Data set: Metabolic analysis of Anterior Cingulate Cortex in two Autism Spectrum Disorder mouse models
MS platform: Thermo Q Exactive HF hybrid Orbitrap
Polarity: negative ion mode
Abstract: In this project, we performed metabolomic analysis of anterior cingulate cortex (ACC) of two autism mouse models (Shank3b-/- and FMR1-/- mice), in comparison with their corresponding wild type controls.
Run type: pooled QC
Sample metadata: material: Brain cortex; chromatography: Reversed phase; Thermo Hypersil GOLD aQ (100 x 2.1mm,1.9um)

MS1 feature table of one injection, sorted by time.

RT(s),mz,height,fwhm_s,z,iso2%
879,419.228,6.7e5,18,-,-
879,437.131,5.6e5,4,-,-
879,405.212,4.6e5,15,-,-
879,200.990,4.5e5,30,-,-
879,378.220,4.2e5,16,-,-
879,463.226,3.8e5,4,-,-
879,285.244,3.6e5,4,-,-
879,346.248,3.2e5,22,-,-
879,392.235,2.7e5,14,-,-
879,435.204,2.2e5,16,-,-
879,481.246,1.8e5,2,-,-
879,365.200,1.2e6,18,-,-
879,364.204,3.7e5,15,-,-
879,421.204,1.9e5,4,-,-
879,411.205,1.7e5,12,-,-
879,124.012,1.4e5,13,-,-
880,503.196,4.8e5,4,-,-
880,349.224,3.5e5,14,-,-
881,325.169,8.9e5,4,-,-
881,425.220,4.2e5,19,-,-
881,380.260,3.5e5,3,-,-
881,467.122,3.0e5,5,-,-
881,454.256,3.0e5,16,-,-
881,446.278,2.9e5,4,-,-
881,437.238,2.3e5,14,-,-
881,342.266,9.7e5,4,-,-
881,329.317,9.5e5,4,-,-
881,447.273,5.4e5,4,-,-
881,431.266,4.0e5,4,-,-
881,498.221,2.4e5,4,-,-
881,165.036,1.7e5,4,-,-
881,487.169,1.6e5,4,-,-
881,329.326,7.4e5,3,-,-
881,329.035,7.4e5,4,-,-
881,325.446,6.6e5,5,-,-
881,325.456,3.6e5,2,-,-
881,229.197,3.5e5,5,-,-
881,326.262,1.9e5,3,-,-
882,465.125,7.3e5,22,-,-
882,455.210,6.6e5,4,-,-
882,460.254,6.1e5,4,-,-
882,504.195,5.3e5,3,-,-
882,478.214,3.9e5,6,-,-
882,397.237,3.9e5,8,-,-
882,469.226,3.5e5,4,-,-
882,338.271,2.8e5,4,-,-
882,457.206,2.7e5,5,-,-
882,278.250,1.2e6,6,-,-
882,461.251,7.5e5,4,-,-
882,479.141,5.7e5,6,-,-
882,479.299,4.5e5,4,-,-
882,401.178,3.1e5,4,-,-
882,480.212,2.7e5,4,-,-
883,461.292,7.4e5,4,-,-
883,359.166,4.4e5,8,-,-
883,502.295,2.9e5,5,-,-
883,238.038,1.8e5,3,-,-
883,347.261,6.2e5,2,-,-
883,479.212,5.1e5,7,-,-
883,499.218,3.8e5,4,-,-
883,295.228,3.7e5,5,-,-
883,466.127,3.0e5,8,-,-
883,449.219,3.0e5,6,-,-
884,115.900,2.6e5,8,-,-
884,271.228,9.6e5,18,-,-
884,481.258,6.5e5,3,-,-
884,454.214,3.6e5,6,-,-
884,173.955,3.3e5,5,-,-
885,164.040,2.6e5,8,-,-
885,114.934,2.5e5,3,-,-
885,480.194,9.4e5,5,-,-
885,423.274,9.2e5,5,-,-
885,232.048,8.1e5,4,-,-
885,133.010,5.2e5,4,-,-
885,401.164,4.2e5,2,-,-
885,276.054,4.2e5,5,-,-
885,235.039,3.2e5,3,-,-
885,265.030,3.2e5,8,-,-
885,208.047,2.7e5,7,-,-
885,233.044,7.8e5,4,-,-
885,480.261,6.6e5,3,-,-
885,496.269,6.2e5,6,-,-
885,435.257,5.8e5,3,-,-
885,195.027,5.8e5,4,-,-
885,231.051,4.3e5,5,-,-
885,301.219,1.0e6,6,-,-
885,339.210,9.7e5,2,-,-
885,479.196,9.2e5,5,-,-
885,306.110,5.6e5,4,-,-
885,367.248,5.2e5,4,-,-
885,216.039,5.1e5,5,-,-
885,144.033,4.4e5,4,-,-
885,437.292,4.2e5,5,-,-
886,407.266,8.0e5,4,-,-
886,194.031,5.1e5,4,-,-
886,302.379,4.7e5,2,-,-
886,132.013,4.4e5,4,-,-
886,481.193,4.4e5,4,-,-
886,305.141,4.2e5,4,-,-
886,386.241,7.4e5,6,-,-
